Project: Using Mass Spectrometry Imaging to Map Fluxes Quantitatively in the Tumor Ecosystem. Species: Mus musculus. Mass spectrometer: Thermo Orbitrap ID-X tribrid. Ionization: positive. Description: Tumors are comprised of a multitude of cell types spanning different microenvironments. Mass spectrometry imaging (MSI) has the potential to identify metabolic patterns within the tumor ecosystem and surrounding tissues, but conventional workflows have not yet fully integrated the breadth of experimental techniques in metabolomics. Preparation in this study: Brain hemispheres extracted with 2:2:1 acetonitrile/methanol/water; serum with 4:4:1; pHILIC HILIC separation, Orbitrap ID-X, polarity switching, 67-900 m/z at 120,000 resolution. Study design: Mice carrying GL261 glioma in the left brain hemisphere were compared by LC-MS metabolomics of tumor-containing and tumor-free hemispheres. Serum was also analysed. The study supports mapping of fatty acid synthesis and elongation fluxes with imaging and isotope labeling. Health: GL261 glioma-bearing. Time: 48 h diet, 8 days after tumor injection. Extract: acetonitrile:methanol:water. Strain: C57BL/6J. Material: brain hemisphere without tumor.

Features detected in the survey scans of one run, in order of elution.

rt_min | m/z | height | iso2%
6.82 | 123.055 | 4.0e4 | -
6.82 | 127.073 | 3.7e4 | -
6.82 | 201.063 | 3.6e4 | -
6.82 | 116.143 | 3.0e4 | -
6.82 | 231.098 | 2.7e4 | -
6.82 | 86.051 | 2.5e4 | -
6.82 | 151.071 | 2.3e4 | -
6.82 | 340.028 | 2.2e4 | -
6.82 | 333.070 | 2.0e4 | -
6.82 | 395.161 | 1.5e4 | -
6.82 | 85.048 | 1.2e4 | -
6.82 | 423.075 | 1.0e4 | -
6.82 | 334.073 | 1.0e4 | -
6.82 | 332.067 | 9.0e3 | -
6.82 | 259.113 | 8.8e3 | -
6.82 | 113.107 | 8.2e3 | -
6.82 | 221.066 | 5.2e3 | -
6.82 | 198.123 | 3.7e3 | -
6.85 | 285.149 | 7.2e4 | -
6.85 | 282.139 | 6.8e4 | -
6.85 | 281.136 | 6.1e4 | -
6.85 | 286.153 | 4.3e4 | -
6.85 | 280.133 | 4.0e4 | -
6.85 | 279.129 | 3.0e4 | -
6.85 | 136.062 | 2.7e4 | -
6.85 | 153.077 | 2.5e4 | -
6.85 | 278.126 | 1.7e4 | -
6.85 | 263.050 | 1.7e4 | -
6.85 | 176.971 | 1.6e4 | -
6.85 | 170.092 | 1.6e4 | -
6.85 | 97.028 | 1.6e4 | -
6.85 | 271.104 | 1.3e4 | -
6.85 | 93.045 | 1.2e4 | -
6.85 | 264.047 | 1.2e4 | -
6.85 | 494.132 | 1.1e4 | -
6.85 | 427.151 | 1.1e4 | -
6.85 | 294.040 | 1.0e4 | -
6.85 | 540.099 | 6.2e3 | -
6.85 | 292.079 | 6.0e3 | -
6.85 | 262.123 | 5.3e3 | -
